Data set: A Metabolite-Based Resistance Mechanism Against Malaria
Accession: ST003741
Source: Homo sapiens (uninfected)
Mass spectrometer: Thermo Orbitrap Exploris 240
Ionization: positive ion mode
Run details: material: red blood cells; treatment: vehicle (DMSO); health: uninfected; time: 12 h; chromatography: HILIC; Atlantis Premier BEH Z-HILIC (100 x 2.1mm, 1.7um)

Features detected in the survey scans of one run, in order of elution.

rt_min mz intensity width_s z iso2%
8.43 256.8203 4.3e5 5 - -
8.43 254.8233 3.7e5 5 - -
8.43 200.8588 3.5e5 5 - -
8.43 140.9032 3.4e5 6 - -
8.43 372.7372 3.1e5 4 - -
8.43 490.6514 3.0e5 4 - -
8.43 434.6899 2.8e5 4 - -
8.43 488.6543 2.6e5 4 - -
8.43 428.6988 2.4e5 4 - -
8.43 318.7729 2.2e5 4 - -
8.43 374.7344 2.2e5 4 - -
8.43 258.8173 1.9e5 5 - -
8.43 492.6483 1.9e5 3 - -
8.43 370.7402 1.5e5 4 - -
8.43 782.4406 1.2e5 3 - -
8.43 777.4854 1.1e5 3 - -
8.43 775.4883 1.0e5 3 - -
8.43 772.5302 1.0e5 3 - -
8.43 436.6870 9.1e4 3 - -
8.43 780.4435 8.9e4 3 - -
8.43 376.7314 8.8e4 5 - -
8.43 779.4823 7.1e4 3 - -
8.45 322.8105 6.0e5 4 - -
8.45 390.7978 4.3e5 5 - -
8.45 194.1147 3.4e5 3 - -
8.45 326.8046 3.2e5 5 - -
8.45 450.7534 3.2e5 4 - -
8.45 382.7661 3.1e5 4 - -
8.45 266.8491 3.0e5 5 - -
8.45 452.7503 3.0e5 4 - -
8.45 264.8519 3.0e5 5 - -
8.45 440.7246 3.0e5 4 - -
8.45 394.7918 2.9e5 5 - -
8.45 518.7407 2.8e5 4 - -
8.45 210.8876 2.6e5 5 - -
8.45 442.7216 2.6e5 4 - -
8.45 336.8334 2.5e5 5 - -
8.45 448.7564 2.3e5 4 - -
8.45 508.7117 1.9e5 3 - -
8.45 384.7632 1.9e5 4 - -
8.45 576.6990 1.8e5 4 - -
8.45 380.7691 1.8e5 4 - -
8.45 438.7277 1.8e5 4 - -
8.45 520.7374 1.7e5 3 - -
8.45 305.1565 1.6e5 17 - -
8.45 644.6862 1.5e5 3 - -
8.45 341.2655 1.0e5 14 - -
8.45 268.8460 9.7e4 5 - -
8.45 443.3333 7.1e4 15 - -
8.47 470.8108 6.5e5 5 - -
8.47 536.8011 5.4e5 5 - -
8.47 261.1304 5.2e5 17 1 -
8.47 460.7822 4.7e5 4 - -
8.47 528.7693 3.7e5 4 - -
8.47 458.7851 3.5e5 4 - -
8.47 596.7566 3.0e5 5 - -
8.47 404.8207 2.9e5 5 - -
8.47 526.7724 2.7e5 4 - -
8.47 150.9321 2.1e5 7 - -
8.47 462.7791 2.1e5 5 - -
8.47 594.7597 2.1e5 5 - -
8.47 586.7278 2.1e5 4 - -
8.47 472.8077 2.0e5 5 - -
8.47 662.7469 2.0e5 4 - -
8.47 346.8621 1.9e5 5 - -
8.47 664.7438 1.8e5 5 - -
8.47 530.7663 1.7e5 5 - -
8.47 654.7148 1.5e5 4 - -
8.47 121.9741 1.4e5 6 - -
8.47 540.7947 1.4e5 5 - -
8.47 278.8748 1.4e5 4 - -
8.47 232.8962 1.3e5 7 - -
8.47 584.7307 1.3e5 4 - -
8.47 588.7247 1.3e5 4 - -
8.47 598.7535 1.2e5 5 - -
8.47 722.7020 1.2e5 3 - -
8.47 608.7827 1.0e5 4 - -
8.47 666.7407 9.8e4 4 - -
8.47 730.7339 9.5e4 4 - -
8.47 65.0126 8.4e4 8 - -
8.47 385.2917 7.9e4 13 - -
8.47 399.3073 7.3e4 13 - -
8.47 349.1826 7.0e4 12 - -
8.48 538.7979 5.8e5 5 - -
8.48 616.8140 4.2e5 6 - -
8.48 604.7882 3.7e5 6 - -
8.48 606.7852 3.7e5 5 - -
8.48 674.7726 3.0e5 5 - -
8.48 672.7757 2.4e5 5 - -
8.48 414.8494 2.2e5 6 - -
8.48 742.7602 1.8e5 5 - -
8.48 732.7309 1.5e5 4 - -
8.48 810.7470 1.4e5 5 - -
8.48 482.8363 1.4e5 5 - -
8.48 740.7628 1.4e5 6 - -
8.48 550.8233 1.1e5 5 - -
8.48 676.7698 1.1e5 5 - -
8.48 808.7493 8.7e4 5 - -
8.48 734.7285 8.2e4 4 - -
8.48 135.0026 8.0e4 7 - -
8.48 800.7179 7.9e4 4 - -
8.48 169.0969 6.5e4 8 - -
8.50 682.8044 4.1e5 6 1 74
8.50 105.0421 3.6e5 9 - -
8.50 91.9798 3.3e5 7 - -
8.50 750.7918 3.0e5 7 - -
8.50 132.0029 1.9e5 7 - -
8.50 752.7887 1.7e5 6 - -
8.50 818.7789 1.5e5 6 - -
8.50 331.2085 1.1e5 17 - -
8.50 820.7760 9.3e4 6 - -
8.50 878.7340 8.0e4 4 - -
8.50 618.8115 8.0e4 4 - -
8.50 82.0261 6.6e4 8 - -
8.51 760.8204 4.2e5 6 1 29
8.51 158.9681 9.3e4 6 - -
8.51 896.7950 8.7e4 7 1 -
8.51 886.7661 8.7e4 6 - -
8.51 281.9040 7.0e4 12 - -
8.53 770.8492 4.0e5 7 - -
8.53 828.8078 2.4e5 7 1 33
8.53 838.8363 2.1e5 7 - -
8.53 226.9412 9.4e4 7 - -
8.54 429.3179 6.5e4 15 - -
8.56 349.8913 1.3e5 15 - -
8.57 242.9250 2.8e5 19 - -
8.57 182.0896 7.1e4 13 - -
8.59 273.1668 1.1e5 20 - -
8.59 299.1823 9.4e4 22 - -
8.59 215.1249 8.5e4 16 - -
8.59 389.2502 6.7e4 17 - -
8.60 250.0407 5.4e5 7 1 33
8.60 217.1042 4.8e5 18 1 -
8.60 173.0781 2.8e5 11 - -
8.60 378.8996 1.0e5 16 - -
8.60 417.8786 9.6e4 14 - -
8.62 144.1016 5.0e5 7 1 -
8.62 139.0475 6.8e4 9 - -
8.62 514.8741 6.6e4 10 - -
8.64 446.8868 1.0e5 13 - -
8.64 310.9123 7.5e4 19 - -
8.64 103.1227 6.6e4 28 - -
8.65 194.1172 4.4e5 30 - -
8.67 231.1699 1.0e5 10 - -
8.67 368.2190 7.9e4 16 - -
8.70 305.1476 3.2e5 10 1 38
8.73 182.1648 1.9e5 30 1 -
8.73 261.1440 1.1e5 7 - -
8.74 184.1804 2.6e5 17 - -
8.74 157.1333 9.3e4 65 - -
8.76 113.1071 4.8e5 19 - -
8.76 115.1227 4.8e5 18 - -
8.76 118.0860 4.4e5 18 - -
8.76 130.1588 3.1e5 32 - -
8.76 145.1697 7.7e4 62 - -
8.77 139.1227 3.9e5 69 - -
8.77 117.1384 1.2e5 60 - -
8.79 102.1275 2.4e5 19 - -
8.81 274.0852 2.0e5 11 1 -
8.81 143.1540 1.5e5 63 - -
8.81 184.0899 1.1e5 11 1 -
8.82 75.0996 5.9e5 5 - -
8.82 230.0953 4.9e5 8 1 4
8.82 176.0291 9.8e4 11 - -
8.82 97.0758 8.9e4 25 - -
8.84 184.9852 3.1e5 16 - -
8.84 133.0734 3.0e5 4 - -
8.84 129.1020 1.3e5 65 - -
8.85 136.0478 2.7e5 4 - -
8.85 267.0881 1.5e5 6 - -
8.85 283.0620 1.3e5 6 - -
8.87 494.8106 1.3e5 15 - -
8.87 199.1801 1.2e5 67 - -
8.87 86.0598 1.0e5 12 - -
8.87 278.1229 8.4e4 13 - -
8.87 192.1227 8.2e4 24 - -
8.88 90.0547 6.0e5 6 - -
8.90 72.0806 2.7e5 5 - -
8.90 133.0685 1.9e5 9 - -
8.90 146.0809 1.6e5 72 1 -
8.90 244.0276 8.0e4 15 - -
8.90 227.1386 6.7e4 12 - -
8.91 385.0528 8.5e4 12 - -
8.93 616.1753 1.3e5 66 - -
8.93 249.1553 1.1e5 15 - -
8.93 166.0859 8.5e4 33 - -
8.94 72.0806 2.5e5 6 - -
8.94 162.1121 2.2e5 30 1 -
8.94 406.1311 9.3e4 12 - -
8.94 190.1295 6.8e4 16 - -
8.96 132.0798 6.0e5 9 - -
8.96 132.1012 3.1e5 7 - -
8.96 102.1275 2.3e5 13 1 -
8.96 329.0914 1.1e5 14 - -
8.96 132.0551 9.9e4 6 - -
8.96 384.1494 9.4e4 10 - -
8.96 422.1049 6.4e4 10 - -
8.96 232.0016 6.3e4 11 - -
8.97 136.0478 5.1e5 13 1 -
8.97 113.1071 3.9e5 5 - -
8.97 298.9805 9.2e4 8 - -
8.97 401.0266 6.4e4 12 - -
8.99 176.0403 5.2e5 11 - -
8.99 307.1095 3.6e5 13 - -
8.99 192.0142 2.5e5 14 - -
8.99 277.1043 1.3e5 38 - -
8.99 363.0709 8.3e4 13 - -
9.01 678.3349 3.4e5 7 1 -
9.01 525.2840 2.7e5 7 1 -
9.01 264.1428 2.3e5 11 - -
9.01 301.1013 1.3e5 8 - -
9.01 612.8006 1.3e5 6 2 -
9.01 454.1526 1.2e5 11 - -
9.01 700.3169 1.2e5 8 1 -
9.01 233.0782 9.8e4 45 - -
9.01 286.1248 7.7e4 10 - -
9.01 558.2570 7.2e4 7 - -
9.01 526.4304 6.7e4 40 - -
9.02 438.1787 4.3e5 12 1 -
9.02 432.1707 3.7e5 9 1 10
9.02 569.2478 2.0e5 11 1 -
9.02 132.0826 1.6e5 6 - -
9.02 323.0834 1.3e5 12 - -
9.02 809.4041 1.1e5 7 1 -
9.02 563.2401 1.0e5 9 - -
9.02 516.1218 1.0e5 11 1 -
9.02 460.1607 7.4e4 13 - -
9.04 152.0218 2.4e5 15 - -
9.05 120.0653 3.1e5 4 - -
9.05 509.2466 2.0e5 14 1 -
9.05 94.0618 1.9e5 11 - -
9.07 378.1774 6.4e4 14 - -
9.10 102.1275 2.5e5 6 - -
9.10 132.0654 8.0e4 12 - -
9.11 115.1227 4.6e5 9 - -
9.11 72.0806 2.8e5 7 1 9
9.11 166.0859 7.2e4 25 - -
9.14 129.0656 2.9e5 6 - -
9.14 130.1588 2.7e5 6 - -
9.17 169.9855 2.7e5 9 - -
9.17 185.9594 1.4e5 10 - -
9.17 148.0037 7.3e4 9 - -
9.19 406.1314 6.5e4 7 - -
9.21 118.0860 4.5e5 11 - -
9.21 129.0656 4.2e5 7 1 -
9.21 263.0823 3.9e5 8 1 -
9.21 162.1122 2.8e5 16 - -
9.21 74.0600 2.8e5 30 - -
9.21 124.0787 2.7e5 9 - -
9.21 247.1083 1.9e5 14 1 -
9.21 102.0547 1.3e5 10 - -
9.21 368.2192 7.7e4 14 1 -
9.21 228.1954 6.8e4 58 - -
9.21 204.1227 6.5e4 44 - -
9.22 184.1805 2.6e5 24 - -
9.22 167.1540 2.0e5 47 - -
9.22 164.0292 1.3e5 11 - -
9.22 180.0030 7.8e4 12 - -
9.24 115.1228 5.0e5 8 - -
9.24 194.1172 4.1e5 33 - -
9.25 113.1071 4.6e5 19 - -
9.25 72.0807 3.2e5 20 - -
9.25 182.1649 2.1e5 14 1 -
9.27 156.1492 1.1e5 34 - -
9.28 184.9852 3.7e5 27 - -
9.30 130.1588 2.9e5 27 - -
9.35 100.1118 1.8e5 63 1 -
9.36 284.2063 1.4e5 54 - -
9.36 375.3211 1.0e5 29 1 -
9.36 75.0933 7.7e4 33 - -
9.38 102.1275 2.7e5 19 - -
9.38 74.0975 1.9e5 13 - -
9.38 226.9512 6.9e4 16 - -
9.39 115.1227 4.8e5 18 - -
9.39 88.0754 2.5e5 6 - -
9.39 114.0911 1.6e5 64 - -
9.39 116.1068 1.1e5 66 - -
9.41 184.1805 2.7e5 7 - -
9.41 182.1648 2.1e5 19 - -
9.41 240.1802 1.4e5 31 1 -
9.41 256.1751 1.1e5 63 - -
9.42 74.0981 9.1e4 7 - -
9.44 195.1225 2.7e5 61 - -
9.44 287.0803 7.8e4 58 - -
9.45 144.1380 8.1e4 62 - -
9.47 305.1477 9.4e4 5 - -
9.50 247.1082 1.7e5 6 - -
9.50 558.3639 1.2e5 7 1 -
9.52 64.0156 2.8e5 9 - -
9.52 368.2191 1.6e5 6 - -
9.52 315.0172 9.6e4 6 - -
9.52 352.2452 7.3e4 6 - -
9.53 299.0432 5.9e5 6 1 9
9.53 88.0755 2.7e5 7 - -
9.53 559.1233 1.2e5 6 - -
9.53 406.1314 7.8e4 5 - -
9.55 74.0977 1.6e5 13 - -
9.55 543.1495 1.1e5 6 - -
9.55 210.1961 1.1e5 43 - -
9.55 317.0071 9.6e4 6 - -
9.55 210.1096 7.1e4 5 - -
9.55 194.1148 6.9e4 4 - -
9.56 521.1675 6.5e5 6 1 -
9.56 184.9852 4.5e5 49 - -
9.56 537.1415 4.4e5 6 1 11
9.56 203.2227 2.1e5 9 - -
9.56 188.0348 1.2e5 4 - -
9.56 781.2474 9.8e4 4 - -
9.58 759.2653 6.6e5 6 1 -
9.58 172.0667 5.4e5 9 - -
9.58 302.1140 2.4e5 17 - -
9.58 775.2401 2.3e5 6 - -
9.58 189.1230 1.7e5 6 - -
9.58 262.0865 1.3e5 4 - -
9.58 300.2012 1.3e5 62 - -
9.58 298.1540 1.3e5 5 - -
9.58 239.1259 1.1e5 4 - -
9.58 305.0944 7.1e4 4 - -
9.59 748.2742 3.5e5 5 2 -
9.59 370.1747 2.8e5 16 - -
9.59 629.2256 2.5e5 6 - -
9.59 278.0593 1.2e5 6 - -
9.59 793.2032 1.2e5 5 - -
9.59 360.1790 6.8e4 4 - -
9.61 292.0168 4.5e5 7 - -
9.61 298.1619 1.6e5 7 - -
9.61 190.9791 8.7e4 37 - -
9.62 285.1386 3.2e5 10 - -
9.62 81.9209 3.1e5 13 - -
9.62 445.1379 2.4e5 13 - -
9.62 746.7708 2.0e5 5 - -
9.62 406.1467 1.8e5 4 - -
9.62 538.1174 1.5e5 3 - -
9.62 166.0859 1.2e5 8 - -
9.64 239.1230 5.2e5 11 - -
9.64 864.8207 4.2e5 7 2 -
9.64 239.1567 4.2e5 12 - -
9.64 756.2584 2.7e5 15 - -
9.64 846.8415 2.2e5 6 - -
9.65 239.0890 6.3e5 10 - -
9.65 132.1016 5.8e5 508 - -
9.65 410.1650 3.4e5 11 - -
9.65 872.8080 2.1e5 7 - -
9.65 191.1022 2.0e5 11 - -
9.65 126.0547 1.6e5 178 - -
9.65 243.1003 1.4e5 13 - -
9.67 503.2002 4.0e5 12 - -
9.67 113.1070 3.6e5 5 - -
9.67 74.0599 2.7e5 48 - -
9.67 528.1198 2.1e5 10 - -
9.67 146.0809 1.9e5 94 - -
9.67 144.0653 1.4e5 57 - -
9.67 726.2911 1.4e5 7 - -
9.67 552.0967 1.4e5 12 - -
9.68 286.1591 3.7e5 17 - -
9.68 846.3420 3.7e5 8 - -
9.68 539.1169 3.2e5 12 - -
9.68 242.0982 2.3e5 10 - -
9.68 295.0249 2.2e5 16 - -
9.68 237.0901 2.2e5 13 - -
9.68 99.0897 2.2e5 11 - -
9.68 537.1153 1.9e5 12 - -
9.68 429.2001 1.8e5 6 - -
9.68 753.7589 1.7e5 13 - -
9.68 263.0918 1.2e5 10 - -
9.70 79.4785 4.9e5 7 - -
9.70 99.0909 3.9e5 11 - -
9.70 740.2819 3.6e5 13 - -
9.70 481.1952 2.8e5 10 - -
9.70 119.3017 2.4e5 7 - -
9.70 116.0704 2.4e5 42 - -
9.70 873.3070 2.4e5 6 - -
9.70 336.0516 1.7e5 9 - -
9.70 522.2617 1.6e5 14 - -
9.70 264.1053 1.2e5 13 - -
9.70 81.9765 1.1e5 10 - -
9.72 60.0275 1.3e5 10 - -
9.73 258.1093 4.5e5 9 - -
9.73 265.1017 3.7e5 15 - -
9.73 152.0365 2.4e5 10 - -
9.73 856.3318 2.4e5 11 - -
9.73 541.1138 2.3e5 10 - -
9.73 872.3063 2.2e5 11 - -
9.73 199.1801 2.1e5 20 - -
9.73 759.3392 1.8e5 14 - -
9.73 769.2156 1.7e5 9 - -
9.73 162.0758 1.6e5 176 - -
9.73 502.2040 1.5e5 10 - -
9.73 352.1643 1.5e5 12 - -
9.73 284.1408 1.1e5 8 - -
9.75 864.3197 6.1e5 12 - -
9.75 746.2704 4.8e5 13 - -
9.75 760.3598 4.2e5 13 - -
9.75 738.7840 3.2e5 6 - -
9.75 167.1540 2.1e5 212 - -
9.75 131.1176 1.7e5 243 - -
9.75 128.0704 1.4e5 461 - -
9.76 534.1213 5.7e5 13 - -
9.76 618.7362 3.2e5 15 - -
9.76 521.2409 2.8e5 15 - -
